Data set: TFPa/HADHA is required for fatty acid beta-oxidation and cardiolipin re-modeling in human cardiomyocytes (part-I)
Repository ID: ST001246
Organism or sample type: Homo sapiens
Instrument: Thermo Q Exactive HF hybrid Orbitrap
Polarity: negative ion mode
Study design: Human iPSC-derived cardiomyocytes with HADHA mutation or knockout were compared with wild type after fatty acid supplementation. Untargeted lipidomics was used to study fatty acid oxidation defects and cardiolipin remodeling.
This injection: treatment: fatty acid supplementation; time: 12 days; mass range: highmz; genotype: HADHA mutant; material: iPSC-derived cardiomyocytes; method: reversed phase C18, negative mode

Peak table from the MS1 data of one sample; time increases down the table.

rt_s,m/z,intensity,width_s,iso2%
554,1293.9589,3.7e4,5,-
555,1294.9572,2.2e4,7,-
555,1466.0119,3.3e4,8,-
555,1445.0228,2.6e4,6,-
556,1442.0132,1.5e5,7,44
556,1463.0229,1.2e5,5,49
556,1486.0134,3.2e4,6,-
556,1484.0113,4.9e4,3,-
557,1462.0199,1.3e5,5,-
557,1485.0016,4.5e4,4,-
557,1412.0045,3.2e4,7,-
557,1468.0308,7.3e4,7,41
557,1491.0164,2.4e4,6,-
558,1490.0196,3.0e4,6,-
558,1488.0360,2.4e4,10,-
560,1534.0692,2.6e4,5,-
560,1555.0509,2.2e4,5,-
562,1532.0610,6.8e4,7,-
562,1589.9923,5.3e4,5,-
562,1565.9336,2.7e4,4,-
562,1508.9778,1.1e5,5,-
562,1379.9885,1.1e5,5,-
562,1438.0185,6.0e4,5,-
562,1488.9619,3.9e4,5,-
562,1486.9312,3.7e4,5,-
562,1409.0131,2.7e4,5,-
562,1554.0501,2.2e4,4,-
563,1489.9670,3.6e4,4,51
563,1483.9355,1.0e5,4,68
563,1493.9630,5.1e4,7,51
563,1575.9729,3.4e4,7,-
563,1404.2009,2.3e4,5,-
563,1507.9690,1.2e5,4,-
563,1509.9586,1.1e5,6,107
563,1399.9631,8.2e4,5,-
563,1557.9788,3.6e4,8,-
563,1380.9913,3.5e4,6,-
563,1440.0287,3.0e4,8,-
563,1529.9462,3.0e4,3,-
563,1568.9075,2.8e4,6,64
563,1414.0145,2.7e4,4,-
563,1567.9307,2.5e4,4,-
563,1403.7933,2.2e4,5,-
564,1591.9737,2.9e4,6,-
564,1435.0288,2.3e4,5,-
564,1593.9385,3.4e4,3,-
564,1515.9898,3.0e4,6,-
564,1644.9810,2.2e4,3,-
564,1532.9495,2.1e4,6,-
564,1535.0008,1.0e5,5,-
564,1519.9827,4.2e4,7,-
564,1583.9815,3.5e4,7,-
564,1576.9764,3.1e4,8,-
564,1556.9812,2.8e4,6,-
564,1601.9880,2.8e4,7,-
565,1531.9532,2.6e4,7,-
565,1521.9867,2.2e4,7,-
565,1529.0049,3.0e4,3,-
565,1616.0043,3.9e4,6,-
565,1529.9564,3.1e4,1,-
565,1596.9281,2.4e4,8,-
565,1644.0107,2.2e4,5,-
565,1533.9942,1.1e5,5,-
565,1520.9859,4.3e4,6,-
565,1514.9832,4.0e4,5,-
565,1594.9287,3.6e4,7,-
565,1584.9844,2.6e4,7,-
565,1543.0097,2.2e4,5,-
567,1560.0156,1.8e5,5,63
567,1535.9696,1.6e5,7,84
567,1562.9897,1.2e5,7,44
567,1499.9914,6.9e4,8,-
567,1545.9968,6.5e4,6,38
567,1541.0021,5.8e4,6,-
567,1642.0237,5.6e4,3,-
567,1554.0025,5.1e4,5,87
567,1617.9766,4.5e4,5,89
567,1628.0022,3.7e4,5,56
567,1581.9987,3.7e4,7,74
567,1595.9279,3.6e4,7,-
567,1528.0164,3.3e4,5,-
567,1620.9508,3.0e4,8,82
567,1593.9245,3.0e4,4,-
567,1636.0062,3.0e4,6,72
567,1644.9969,2.9e4,3,-
567,1456.2435,2.9e4,6,34
567,1441.0357,2.7e4,4,-
567,1455.8118,2.6e4,5,-
568,1579.9871,2.4e4,6,-
569,1486.0560,3.8e4,6,-
569,1586.0318,4.0e4,5,-
570,1485.0523,1.4e5,6,-
570,1508.0601,1.4e5,8,-
570,1587.0363,3.5e4,5,-
570,1589.0077,3.4e4,7,-
572,1509.0643,1.2e5,7,18
572,1530.0436,4.8e4,7,-
572,1418.0142,4.2e4,6,-
573,1419.0178,3.9e4,5,16
573,1445.0334,2.4e4,7,-
574,1444.0298,2.8e4,8,-
584,1406.0124,7.3e4,6,-
584,1427.9956,3.5e4,6,-
585,1454.0108,1.6e5,6,-
585,1428.9999,2.9e4,6,-
585,1408.0195,2.8e4,5,-
585,1480.0276,1.0e5,8,-
586,1506.0407,3.6e4,8,-
587,1484.0584,1.0e5,8,41
587,1481.0307,8.5e4,7,-
587,1507.0450,3.1e4,7,-
588,1461.0546,4.2e4,7,-
589,1510.0749,2.2e4,8,41
603,1408.0274,2.5e4,5,38
605,1460.0599,3.6e4,6,42
612,1212.0209,6.5e4,4,46
612,1264.0504,2.4e4,8,50
614,1238.0356,6.9e4,5,45
621,1214.0361,5.5e4,8,-
622,1216.0420,2.7e4,8,-
623,1215.0396,5.4e4,8,-
631,1240.0510,8.9e4,6,42
633,1266.0660,5.4e4,8,50
645,1216.0519,1.0e5,4,46
650,1244.0729,3.1e4,6,-
651,1242.0671,7.0e4,6,-
654,1268.0825,6.6e4,6,44
656,1554.2278,5.5e4,5,-
656,1556.2343,3.5e4,5,13
666,1218.0672,9.2e4,5,46
667,1244.0821,2.8e4,13,-
675,1270.0983,4.4e4,5,-
677,1623.2944,4.2e4,5,-
678,1624.2976,2.5e4,5,-
679,1622.2912,3.5e4,5,-
684,1329.0924,4.6e4,27,-
684,1249.9357,3.0e4,20,-
686,1372.1402,5.2e4,23,-
686,1330.0931,3.3e4,20,-
686,1225.9169,2.6e4,27,-
687,1373.1413,2.7e4,19,-
687,1246.0979,2.3e4,4,48
687,1220.0822,3.4e4,4,42
687,1328.0899,4.5e4,27,-
687,1247.9325,4.0e4,28,-
687,1206.8907,2.9e4,28,-
689,1222.9132,7.7e4,47,64
689,1370.1367,6.2e4,20,-
689,1248.9349,4.3e4,27,-
689,1205.8887,3.0e4,28,-
689,1295.9545,2.3e4,27,-
689,1250.9375,2.2e4,21,-
692,1298.1295,3.3e4,2,56
692,1272.1135,2.9e4,2,43
706,1388.2235,2.2e4,4,-
706,1518.1812,3.0e4,4,-
707,1519.1804,3.6e4,5,-
709,1472.1960,3.7e4,3,-
709,1446.1788,2.1e4,3,41
711,1468.1649,6.5e4,3,60
711,1494.1807,5.8e4,3,58
713,1410.2456,2.4e4,2,-
714,1412.2601,3.7e4,3,49
714,1546.2082,4.2e4,3,62
715,1310.0336,2.2e4,2,70
715,1300.0036,3.7e4,2,65
716,1521.1978,9.0e4,5,-
717,1537.2883,2.2e4,4,-
717,1501.2293,2.5e4,2,-
718,1446.1733,1.3e5,2,-
718,1473.1906,9.8e4,2,18
718,1499.2069,6.0e4,2,-
718,1533.1748,5.8e4,2,-
718,1509.1643,3.2e4,2,-
718,1456.2879,5.3e4,3,76
718,1447.1768,5.1e4,2,-
718,1480.1388,3.8e4,2,61
718,1535.1806,3.4e4,2,-
718,1532.1666,2.9e4,2,-
718,1221.9818,8.0e4,2,33
718,1506.1551,5.0e4,2,-
718,1442.2752,3.9e4,3,64
719,1224.9162,1.7e5,9,-
719,1522.2143,7.9e4,3,56
719,1284.8818,2.8e4,4,-
719,1254.9027,2.4e4,14,-
720,1548.2275,8.9e4,2,56
720,1372.9456,2.4e4,14,-
721,1225.9179,8.2e4,9,-
721,1282.8764,4.5e4,12,-
721,1297.9500,3.4e4,6,-
721,1260.8904,3.1e4,7,-
721,1252.9044,3.5e4,14,-
721,1459.3011,2.3e4,3,-
722,1259.8929,3.0e4,9,-
723,1299.9922,9.3e4,2,-
723,1325.0109,2.5e4,2,50
723,1498.2122,1.8e5,2,59
723,1472.1964,1.3e5,2,55
723,1297.9901,1.3e5,2,-
